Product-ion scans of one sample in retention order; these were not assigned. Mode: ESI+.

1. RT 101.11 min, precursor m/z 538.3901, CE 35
mz,intensity
281.343,100
299.370,25
509.798,3
519.508,15
520.546,23

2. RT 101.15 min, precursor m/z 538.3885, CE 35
mz,intensity
284.077,18
299.332,100
328.305,26
493.772,14
495.085,16
501.723,15
509.840,39
519.555,70
520.689,83
521.729,15

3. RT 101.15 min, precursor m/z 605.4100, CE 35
mz,intensity
329.237,13
410.424,17
411.360,33
453.438,20
527.327,11
544.621,14
545.555,10
559.677,11
586.528,67
587.534,100

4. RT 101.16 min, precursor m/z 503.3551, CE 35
mz,intensity
233.190,21
319.205,59
349.343,49
377.175,19
387.452,18
401.454,29
457.464,21
459.398,48
475.374,30
485.470,100

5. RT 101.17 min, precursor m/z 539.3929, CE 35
mz,intensity
300.297,27
301.367,23
311.333,24
435.139,28
480.543,19
493.435,23
497.550,22
507.287,48
520.745,100
521.490,95

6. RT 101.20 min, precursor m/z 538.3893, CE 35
mz,intensity
299.306,100
393.735,26
439.422,17
453.500,16
454.375,17
479.289,15
493.417,23
519.622,54
520.813,36
522.033,16

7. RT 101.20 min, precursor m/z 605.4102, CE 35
mz,intensity
347.365,11
409.768,17
410.391,20
411.370,42
453.439,17
549.046,17
569.554,15
573.415,11
586.710,75
587.610,100

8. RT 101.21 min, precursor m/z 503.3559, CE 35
mz,intensity
206.942,19
319.315,31
349.219,64
361.377,24
377.335,23
401.387,37
457.459,22
459.521,60
475.490,34
485.493,100

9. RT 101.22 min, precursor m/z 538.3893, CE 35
mz,intensity
299.735,17
335.750,16
381.369,39
391.422,21
467.352,15
493.270,28
495.422,17
507.594,48
520.655,60
521.476,100

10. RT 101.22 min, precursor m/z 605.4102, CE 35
mz,intensity
347.396,12
410.358,5
411.385,100
447.383,3
475.408,3
545.544,4
547.587,3
559.594,4
587.493,60
588.577,8

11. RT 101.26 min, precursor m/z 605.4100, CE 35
mz,intensity
347.339,37
410.231,28
411.474,65
453.428,13
485.564,7
531.557,8
544.628,9
545.517,10
586.551,52
587.516,100

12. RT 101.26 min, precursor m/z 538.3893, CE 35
mz,intensity
299.250,38
381.408,47
383.330,18
477.458,16
479.297,16
481.528,35
495.499,23
507.316,46
520.765,77
521.531,100

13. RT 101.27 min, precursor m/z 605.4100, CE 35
mz,intensity
347.343,26
348.381,4
411.345,100
435.391,3
453.445,10
471.570,3
545.583,4
569.591,9
587.497,63
588.598,15

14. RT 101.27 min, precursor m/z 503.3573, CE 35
mz,intensity
247.198,21
323.360,21
331.158,23
349.347,67
377.385,48
401.389,24
457.453,21
459.372,45
475.471,45
485.470,100

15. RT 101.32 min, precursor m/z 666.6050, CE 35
mz,intensity
309.085,27
324.222,56
462.795,35
538.682,63
610.026,50
617.259,28
622.807,51
634.997,59
647.831,51
648.786,100

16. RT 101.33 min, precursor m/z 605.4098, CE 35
mz,intensity
347.310,65
411.345,96
453.358,42
454.435,12
471.454,11
479.460,8
545.562,10
569.541,12
587.536,100
588.690,27

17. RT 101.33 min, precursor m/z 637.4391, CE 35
mz,intensity
427.373,70
525.430,16
581.360,100
586.523,5
600.485,4
604.632,9
605.537,10
618.563,40
619.528,18

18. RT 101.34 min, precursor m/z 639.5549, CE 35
mz,intensity
371.327,16
389.232,15
406.790,12
427.324,46
428.421,100
583.420,21
606.566,12
611.625,14
620.594,33
621.670,57

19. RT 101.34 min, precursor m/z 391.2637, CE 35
mz,intensity
159.039,17
225.128,33
229.098,44
281.270,30
283.153,27
307.232,34
333.300,16
345.212,20
363.351,100
373.405,92

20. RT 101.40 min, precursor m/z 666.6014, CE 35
mz,intensity
468.557,20
515.977,52
518.228,24
553.313,55
605.053,26
619.843,19
647.718,44
648.643,55
649.678,100
657.377,20

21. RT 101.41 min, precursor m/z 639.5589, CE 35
mz,intensity
369.192,17
371.404,23
389.409,37
427.311,43
428.435,71
582.264,19
583.403,24
611.740,34
620.785,41
621.633,100

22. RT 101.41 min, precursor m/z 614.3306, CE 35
mz,intensity
369.326,9
525.484,12
535.473,56
536.414,18
553.298,100
554.502,34
555.511,15
567.633,19
595.490,70
596.464,31

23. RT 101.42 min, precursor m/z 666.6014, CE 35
mz,intensity
321.135,13
421.233,22
439.155,14
565.619,16
624.282,13
639.554,29
649.060,100
650.746,21
651.552,16
653.093,12

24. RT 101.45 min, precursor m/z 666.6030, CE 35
mz,intensity
397.401,12
398.655,12
472.783,16
474.485,11
554.354,28
609.484,22
610.161,11
647.893,100
648.742,36
649.582,12

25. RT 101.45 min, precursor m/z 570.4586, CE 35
mz,intensity
371.280,23
385.069,5
419.259,9
431.339,6
524.258,7
535.845,5
542.761,8
551.719,100
552.751,48
553.560,15

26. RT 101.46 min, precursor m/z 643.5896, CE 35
mz,intensity
415.263,33
449.440,16
583.351,10
585.475,10
587.018,10
596.979,30
599.518,12
615.769,15
624.923,100
625.675,74

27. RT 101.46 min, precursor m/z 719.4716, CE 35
mz,intensity
345.348,18
617.500,13
659.676,15
669.528,13
683.641,18
686.729,11
687.636,20
701.563,100
704.070,15
704.746,87

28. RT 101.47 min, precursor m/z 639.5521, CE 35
mz,intensity
371.393,18
389.269,48
406.896,32
427.316,13
428.444,19
575.541,11
607.297,10
611.592,28
620.717,57
621.591,100

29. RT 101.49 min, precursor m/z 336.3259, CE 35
mz,intensity
121.085,4
135.052,4
163.154,4
198.164,5
212.245,4
224.254,6
235.285,4
300.350,4
318.128,13
319.293,100

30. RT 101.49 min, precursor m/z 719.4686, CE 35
mz,intensity
345.423,16
603.710,16
617.619,21
635.727,10
669.571,20
683.670,20
687.698,28
700.614,11
701.695,100
704.577,78

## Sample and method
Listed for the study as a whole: Petroselinum crispum, blank sample
Acquired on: LTQ-FT (Thermo Fisher Scientific)
Sample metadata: tissue: root; cultivar: Paramount; organism: Petroselinum crispum; treatment: cultivation shelf grown, 15N labeled
Data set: LC-MS analysis of parsley
